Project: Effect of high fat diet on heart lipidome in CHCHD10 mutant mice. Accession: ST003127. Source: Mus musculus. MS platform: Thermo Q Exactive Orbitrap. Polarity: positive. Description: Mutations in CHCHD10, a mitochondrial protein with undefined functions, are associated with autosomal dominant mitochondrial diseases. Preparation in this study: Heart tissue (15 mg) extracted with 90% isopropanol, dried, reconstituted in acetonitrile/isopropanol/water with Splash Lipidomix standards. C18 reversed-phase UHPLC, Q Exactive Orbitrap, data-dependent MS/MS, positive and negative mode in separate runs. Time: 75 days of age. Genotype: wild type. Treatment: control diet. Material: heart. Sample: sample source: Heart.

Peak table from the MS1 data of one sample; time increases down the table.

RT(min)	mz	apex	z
8.52	402.300	2.5e5	-
8.54	379.282	2.8e5	1
8.64	520.421	3.0e6	1
8.66	496.340	6.5e5	1
8.70	326.378	9.4e5	1
8.77	408.308	2.4e6	1
8.77	431.384	1.9e6	1
8.77	424.282	9.7e5	1
8.77	312.362	8.8e5	1
8.77	430.364	7.1e5	1
8.77	628.195	6.5e5	1
8.77	790.559	5.8e5	1
8.77	822.563	4.3e5	1
8.77	270.243	4.3e5	1
8.77	362.303	3.7e5	1
8.77	266.172	3.5e5	1
8.77	838.559	3.3e5	-
8.77	271.227	3.0e5	1
8.77	546.353	2.7e5	1
8.79	394.216	4.7e5	1
8.79	337.167	3.0e5	1
8.79	455.169	2.4e5	1
8.83	552.403	7.2e5	1
8.83	968.227	2.9e5	1
8.85	476.395	1.1e6	1
8.85	539.349	5.5e5	1
8.85	517.367	4.5e5	1
8.85	459.368	4.0e5	1
8.85	298.347	3.2e5	1
8.85	387.304	2.9e5	1
8.85	481.350	2.4e5	1
8.85	309.279	2.4e5	1
8.91	846.563	2.8e5	1
8.97	565.365	7.3e5	1
8.97	543.383	5.2e5	1
8.97	413.320	2.8e5	1
9.08	355.332	3.7e5	1
9.12	309.279	4.3e5	1
9.12	432.369	4.1e5	1
9.16	578.418	3.9e5	1
9.18	552.403	5.2e6	1
9.18	574.384	4.4e5	1
9.22	742.568	4.4e5	1
9.22	925.521	3.5e5	1
9.31	511.283	3.1e5	1
9.33	552.310	2.7e5	1
9.39	393.298	4.0e5	1
9.41	698.542	5.4e5	1
9.52	569.436	4.3e5	1
9.52	925.520	3.8e5	1
9.52	947.502	2.8e5	1
9.54	328.321	7.4e5	1
9.58	368.425	1.2e6	1
9.60	342.373	3.9e5	1
9.62	654.515	6.1e5	1
9.77	679.412	2.5e5	1
9.83	925.521	7.0e5	1
9.83	947.503	4.9e5	1
9.85	610.489	5.2e5	1
10.12	566.463	3.9e5	1
10.17	822.563	1.5e6	1
10.17	310.310	1.2e6	1
10.17	844.546	3.0e5	-
10.17	591.380	2.6e5	1
10.17	569.399	2.4e5	1
10.21	820.548	8.4e5	1
10.21	838.559	3.0e5	1
10.23	538.423	2.7e5	1
10.23	848.579	2.7e5	-
10.23	866.590	2.6e5	1
10.23	996.259	2.5e5	1
10.31	510.452	6.9e5	1
10.35	800.579	8.6e5	1
10.35	702.213	4.5e5	1
10.35	381.297	2.7e5	1
10.37	774.564	1.8e6	1
10.37	484.436	6.9e5	1
10.37	824.576	2.6e5	-
10.37	522.436	2.6e5	1
10.39	796.546	5.3e5	1
10.41	846.562	2.8e5	1
10.43	818.589	2.7e5	1
10.50	494.360	5.6e5	1
10.54	336.326	7.4e5	1
10.60	798.564	6.7e5	1
10.60	772.548	3.1e5	1
10.64	284.295	2.6e5	1
10.68	354.409	2.5e6	1
10.70	391.284	9.3e5	1
10.70	413.266	4.2e5	1
10.72	340.394	1.8e6	1
10.74	774.564	5.3e5	1
10.85	326.378	6.9e5	1
10.87	567.380	2.6e5	1
10.91	593.396	3.7e5	1
10.93	571.414	2.7e5	1
10.97	393.297	6.5e5	1
10.99	416.373	3.0e5	1
11.24	580.434	7.3e5	1
11.26	624.447	3.7e5	1
11.26	798.564	2.8e5	1
11.28	473.318	1.5e6	1
11.28	574.438	4.1e5	1
11.28	518.376	2.7e5	1
11.41	411.344	4.2e5	1
11.45	836.543	3.0e5	1
11.49	925.520	1.1e6	1
11.49	947.502	5.7e5	1
11.49	969.484	2.5e5	1
11.49	942.546	2.5e5	1
11.93	370.404	9.1e5	1
11.95	776.579	2.7e5	1
11.97	856.511	1.0e6	1
11.99	878.493	3.0e5	1
12.01	606.476	2.9e5	1
12.10	850.595	5.6e5	1
12.16	776.232	3.6e5	1
12.16	852.553	3.6e5	1
12.16	882.527	2.4e5	1
12.20	802.537	3.3e5	1
12.26	848.579	2.8e5	1
12.30	788.544	3.1e5	1
12.30	337.273	2.9e5	1
12.30	793.498	2.5e5	1
12.43	802.594	4.6e5	1
12.47	321.315	2.0e6	1
12.47	303.304	3.7e5	1
12.49	360.323	7.4e5	1
12.55	832.511	2.1e6	1
12.55	854.493	6.4e5	1
12.55	876.475	2.8e5	1
12.57	512.467	6.9e5	1
12.67	612.162	3.1e5	1
12.69	850.535	1.1e6	1
12.71	826.594	9.5e5	1
12.71	905.514	5.0e5	1
12.71	623.503	4.3e5	1
12.71	848.577	4.0e5	1
12.71	800.578	3.6e5	1
12.71	883.532	2.6e5	1
12.73	900.558	7.2e5	1
12.73	714.506	2.5e5	1
12.75	419.315	6.7e5	1
12.75	798.564	3.2e5	1
12.77	824.578	4.1e5	1
12.77	552.196	2.7e5	1
12.77	790.537	2.7e5	1
12.79	778.537	6.3e5	1
12.79	822.563	3.7e5	1
12.81	441.297	3.5e5	-
12.85	802.594	3.7e5	1
12.96	728.521	5.1e5	1
12.98	808.511	4.5e5	1
12.98	612.162	3.6e5	-
13.00	762.541	3.9e5	1
13.04	900.550	1.1e6	1
13.08	869.371	9.7e5	1
13.08	914.429	7.6e5	1
13.08	891.353	6.1e5	1
13.08	970.492	5.5e5	1
13.08	907.327	4.1e5	1
13.08	838.558	4.1e5	1
13.08	886.398	3.6e5	1
13.08	843.513	2.7e5	1
13.10	876.557	4.2e5	1
13.10	881.513	3.3e5	1
13.10	956.476	2.8e5	1
13.12	599.502	3.7e5	1
13.14	702.506	3.7e5	1
13.16	816.552	4.6e5	1
13.20	312.325	2.0e6	1
13.20	754.537	1.9e6	1
13.20	854.568	1.0e6	1
13.20	1169.714	2.5e5	1
13.22	826.534	9.8e5	1
13.30	1153.719	2.7e5	1
13.36	786.505	3.0e6	1
13.36	808.486	7.7e5	1
13.38	830.468	3.3e5	1
13.47	858.526	2.6e5	-
13.49	826.593	3.0e5	1
13.53	885.496	2.9e5	1
13.55	800.518	1.3e6	1
13.63	887.511	4.1e5	1
13.65	608.464	1.2e6	1
13.65	961.526	6.7e5	1
13.65	818.508	5.6e5	1
13.65	812.556	4.3e5	1
13.65	944.536	2.5e5	1
13.67	876.549	4.3e6	1
13.67	884.539	1.3e6	1
13.67	892.523	9.7e5	1
13.69	802.534	2.4e6	1
13.71	808.569	4.9e5	1
13.71	907.523	4.7e5	-
13.73	894.522	4.6e5	1
13.73	925.540	4.5e5	1
13.73	643.528	3.9e5	1
13.75	826.533	5.5e6	1
13.75	842.507	1.5e6	1
13.77	623.502	2.0e6	1
13.77	911.511	1.1e6	-
13.77	927.494	7.6e5	1
13.77	326.341	6.7e5	1
13.77	920.584	4.9e5	1
13.77	921.482	3.6e5	1
13.79	900.557	3.0e6	1
13.79	905.513	1.8e6	1
13.79	788.542	7.0e5	1
13.79	793.498	5.4e5	1
13.79	804.489	3.2e5	-
13.79	771.516	2.5e5	1
13.79	774.565	2.5e5	-
13.81	883.531	1.1e6	-
13.81	599.502	7.6e5	1
13.83	880.582	4.2e6	1
13.83	836.519	1.0e6	1
13.83	792.552	4.3e5	-
13.85	675.542	2.9e6	1
13.85	697.524	4.3e5	1
13.89	678.505	1.5e6	1
13.91	649.518	4.4e5	1
13.91	931.529	4.3e5	1
13.93	926.574	6.5e5	1
13.93	909.547	2.4e5	1
14.01	795.513	8.2e5	1
14.01	339.288	5.1e5	1
14.01	812.520	3.9e5	1
14.03	762.505	1.2e6	1
14.03	773.530	4.8e5	1
14.03	337.273	4.7e5	1
14.03	817.494	3.4e5	-
14.03	784.486	2.8e5	1
14.05	790.559	7.8e5	1
14.07	850.592	4.4e5	1
14.09	826.591	2.9e5	-
14.11	704.520	3.1e6	1
14.11	729.523	3.2e5	-
14.15	937.526	5.7e6	1
14.15	723.538	2.1e6	1
14.15	808.510	2.1e6	1
14.15	776.518	1.3e6	1
14.15	953.501	1.2e6	-
14.15	915.525	6.4e5	-
14.15	874.604	6.3e5	-
14.15	912.511	5.8e5	-
14.17	728.522	1.2e6	-
14.19	986.676	8.3e5	-
14.19	434.760	8.2e5	-
14.21	841.554	1.7e6	2
14.21	914.521	1.2e6	-
14.21	768.553	1.1e6	-
14.23	849.542	2.0e6	2
14.24	836.530	4.3e5	-
14.26	834.527	4.4e6	-
14.28	830.461	4.5e6	-
14.28	853.052	4.5e6	1
14.28	830.696	2.2e6	-
14.28	842.563	1.8e6	-
14.28	705.551	8.8e5	-
14.30	920.537	3.2e6	1
14.30	915.525	6.6e5	-
14.32	835.530	1.8e6	-
14.32	910.506	7.4e5	-
14.36	809.587	1.8e6	-
14.38	736.490	1.8e6	1
14.38	888.622	1.2e6	1
14.38	874.603	8.0e5	1
14.38	793.556	7.7e5	-
14.38	986.676	7.5e5	-
14.38	826.592	5.9e5	-
14.38	988.527	4.2e5	-
14.40	774.564	5.2e5	-
14.40	828.044	5.1e5	-
14.42	802.534	4.6e6	1
14.42	903.494	1.5e6	1
14.42	897.485	1.2e6	1
14.42	817.495	4.4e5	-
14.44	818.508	1.3e6	1
14.44	931.517	4.2e5	-
14.46	738.506	1.1e6	-
14.46	623.501	4.8e5	-
14.46	810.593	4.6e5	-
14.46	338.341	3.3e5	-
14.46	842.567	3.1e5	-
14.50	834.498	7.7e5	1
14.50	624.504	3.3e5	-
14.50	714.540	3.0e5	-
14.50	850.475	2.7e5	-
14.52	765.519	1.0e6	1
14.52	739.508	5.5e5	1
14.52	739.372	3.7e5	-
14.52	787.506	3.6e5	-
14.52	820.512	3.1e5	-
14.52	624.482	3.0e5	-
14.52	760.581	2.6e5	-
14.54	770.511	7.1e5	1
14.54	798.562	4.4e5	1
14.54	945.483	3.7e5	-
14.54	662.947	2.7e5	-
14.54	941.466	2.5e5	-
14.55	923.499	1.9e6	1
14.55	827.537	1.4e6	-
14.55	930.604	8.2e5	1
14.55	742.538	5.7e5	-
14.55	840.574	4.6e5	1
14.55	339.288	3.6e5	1
14.57	906.598	2.2e6	1
14.57	929.510	1.7e6	1
14.57	820.582	1.6e6	1
14.57	800.460	1.3e6	1
14.57	621.488	3.9e5	1
14.57	628.527	3.4e5	-
14.59	784.486	5.6e6	1
14.61	752.518	3.2e6	1
14.61	826.534	2.7e6	-
14.61	723.539	5.4e5	-
14.61	804.474	2.9e5	-
14.61	991.481	2.8e5	-
14.63	835.601	8.6e5	1
14.63	768.492	8.6e5	1
14.63	842.506	6.9e5	1
14.63	837.496	3.3e5	1
14.63	651.533	2.8e5	1
14.63	1014.488	2.7e5	-
14.65	928.588	6.2e5	1
14.65	807.472	4.8e5	1
14.65	918.537	3.6e5	-
14.65	911.510	2.9e5	1
14.67	372.318	9.4e5	-
14.67	933.545	3.3e5	-
14.67	839.538	2.7e5	-
14.73	856.510	3.0e5	-
14.75	429.372	2.9e6	1
14.75	899.511	3.1e5	1
14.75	523.471	2.7e5	-
14.77	814.533	2.5e6	1
14.77	879.494	9.4e5	1
14.77	873.483	6.5e5	1
14.79	857.516	4.2e6	1
14.79	835.530	3.6e6	1
14.79	704.521	2.7e6	1
14.79	784.514	8.4e5	-
14.79	613.271	2.6e5	-
14.81	932.738	3.7e5	-
14.81	766.533	2.4e5	-
14.83	788.557	3.9e6	1
14.83	795.513	8.9e5	-
14.83	863.509	7.7e5	1
14.83	738.646	4.6e5	-
14.83	948.503	4.0e5	-
14.83	833.511	3.1e5	-
14.85	422.761	4.1e5	-
14.87	810.528	1.7e6	1
14.87	894.540	7.1e5	-
14.87	886.506	5.4e5	-
14.87	825.538	4.8e5	-
14.87	804.044	4.5e5	-
14.87	891.528	3.2e5	-
14.89	913.526	3.2e6	1
14.89	896.535	1.5e6	1
14.89	863.553	7.3e5	-
14.89	961.673	7.2e5	-
14.89	930.505	5.7e5	-
14.89	851.603	5.6e5	-
14.89	888.510	4.0e5	-
14.91	829.052	2.2e6	1
14.91	864.617	1.3e6	1
14.91	817.559	9.0e5	2
14.91	686.180	5.7e5	1
14.92	890.521	7.8e5	-
14.92	826.043	5.7e5	-
14.94	806.466	2.2e6	-
14.94	821.586	1.5e6	-
14.94	806.691	1.2e6	-
14.94	734.569	4.9e5	-
14.94	962.676	3.8e5	-
14.96	883.529	3.8e6	1
14.96	861.545	3.6e6	1
14.96	905.506	5.0e5	-
14.98	840.547	1.0e6	1
14.98	549.487	9.1e5	1
15.00	752.519	6.0e5	-
15.02	846.599	9.9e5	-
15.02	939.539	4.5e5	-
15.02	712.489	4.2e5	-
15.04	854.564	5.4e6	1
15.04	870.537	1.5e6	1
15.04	662.945	3.3e5	-
15.06	889.641	9.0e5	1
15.06	627.215	6.2e5	-
15.08	647.502	2.5e6	1
15.08	599.502	1.6e6	1
15.08	756.496	8.9e5	-
15.08	832.516	6.7e5	-
15.08	848.457	4.4e5	1
15.08	875.623	4.4e5	1
15.10	692.521	9.8e5	1
15.10	771.516	6.0e5	1
15.10	807.997	5.3e5	-
